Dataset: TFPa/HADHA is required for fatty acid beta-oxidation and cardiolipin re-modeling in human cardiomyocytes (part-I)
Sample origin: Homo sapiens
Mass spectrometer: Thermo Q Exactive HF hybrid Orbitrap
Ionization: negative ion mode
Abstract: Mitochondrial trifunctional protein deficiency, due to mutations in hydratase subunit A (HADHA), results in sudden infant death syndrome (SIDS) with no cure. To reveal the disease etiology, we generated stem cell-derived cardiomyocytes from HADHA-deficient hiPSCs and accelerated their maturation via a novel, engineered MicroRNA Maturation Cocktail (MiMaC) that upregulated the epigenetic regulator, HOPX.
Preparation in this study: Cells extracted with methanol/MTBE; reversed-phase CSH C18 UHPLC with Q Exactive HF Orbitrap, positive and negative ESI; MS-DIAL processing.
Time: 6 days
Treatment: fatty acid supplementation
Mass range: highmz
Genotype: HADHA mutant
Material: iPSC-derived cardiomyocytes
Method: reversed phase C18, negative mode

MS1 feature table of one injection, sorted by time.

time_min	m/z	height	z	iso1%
12.54	1403.4270	1.5e4	-	-
12.55	1430.4610	2.2e4	-	-
12.55	1412.4582	4.4e4	-	-
12.55	1811.9754	3.7e4	-	-
12.55	1387.4273	2.3e4	-	-
12.55	1417.4439	2.2e4	-	-
12.55	1415.4582	1.8e4	-	-
12.55	1324.4276	1.7e4	1	74
12.55	1298.3561	1.5e4	1	98
12.56	1385.4325	3.6e4	-	-
12.56	1464.5390	1.9e4	-	-
12.56	1429.4756	1.7e4	-	-
12.57	1362.4702	1.2e5	1	101
12.57	1480.5325	4.5e4	1	104
12.57	1453.5005	3.9e4	-	-
12.57	1440.4903	3.5e4	-	-
12.57	1413.4633	3.3e4	1	78
12.57	1466.5163	3.1e4	1	103
12.57	1365.4819	2.6e4	-	-
12.57	1431.4607	2.1e4	-	-
12.57	1352.4691	1.7e4	-	-
12.57	1465.5434	1.5e4	-	-
12.57	1494.5454	3.4e4	-	-
12.57	1810.9732	2.6e4	-	-
12.57	1812.9820	2.7e4	1	49
12.57	1482.5369	3.3e4	-	-
12.58	1426.4712	3.3e4	-	-
12.58	1472.5070	2.1e4	1	93
12.59	1522.5800	3.9e4	-	-
12.59	1427.4774	2.9e4	1	91
12.59	1508.5638	2.8e4	1	119
12.59	1441.4914	2.1e4	1	74
12.59	1483.5378	1.7e4	1	81
12.59	1366.4745	1.6e4	1	75
12.59	1454.5043	4.4e4	-	-
12.59	1495.5484	4.3e4	-	-
12.59	1468.5169	3.1e4	-	-
12.59	1840.0073	3.1e4	1	60
12.59	1456.5055	2.4e4	1	62
12.59	1853.0208	2.0e4	1	146
12.59	1394.5143	1.7e4	-	-
12.60	1404.5172	1.0e5	1	104
12.60	1393.5117	5.4e4	-	-
12.60	1523.5823	3.9e4	1	70
12.60	1455.5096	2.8e4	-	-
12.60	1470.5203	2.3e4	1	58
12.60	1407.5297	2.2e4	-	-
12.61	1406.5251	5.8e4	-	-
12.61	1469.5226	2.6e4	-	-
12.61	1839.0050	2.0e4	-	-
12.61	1537.5962	3.1e4	-	-
12.61	1515.5551	1.5e4	1	46
12.62	1536.5935	2.9e4	-	-
12.62	1500.5366	2.1e4	1	102
12.62	1422.5442	2.0e4	-	-
12.63	1564.6265	3.2e4	-	-
12.63	1462.5871	9.4e4	1	36
12.63	1446.5650	8.3e4	1	101
12.63	1496.5516	3.1e4	1	81
12.63	1538.5989	2.9e4	-	-
12.63	1550.6119	2.8e4	1	102
12.63	1510.5660	2.7e4	-	-
12.63	1579.6441	2.7e4	1	65
12.63	1566.6313	2.5e4	-	-
12.63	1882.0558	2.1e4	1	72
12.63	1512.5666	1.9e4	-	-
12.63	1514.5537	1.8e4	-	-
12.63	1525.5832	1.5e4	-	-
12.63	1436.5634	1.5e4	-	-
12.63	1543.5841	1.5e4	1	56
12.64	1565.6295	3.3e4	-	-
12.64	1511.5701	2.2e4	-	-
12.64	1578.6391	2.0e4	-	-
12.64	1592.6587	1.8e4	-	-
12.64	1542.5835	1.8e4	-	-
12.64	1539.5976	1.6e4	-	-
12.64	1608.6748	1.5e4	-	-
12.66	1488.6125	4.1e4	-	-
12.66	1606.6720	1.9e4	1	104
12.66	1593.6595	1.7e4	-	-
12.68	1502.6277	7.1e4	1	110
12.68	1516.6436	5.7e4	1	122
12.68	1489.6152	4.5e4	1	61
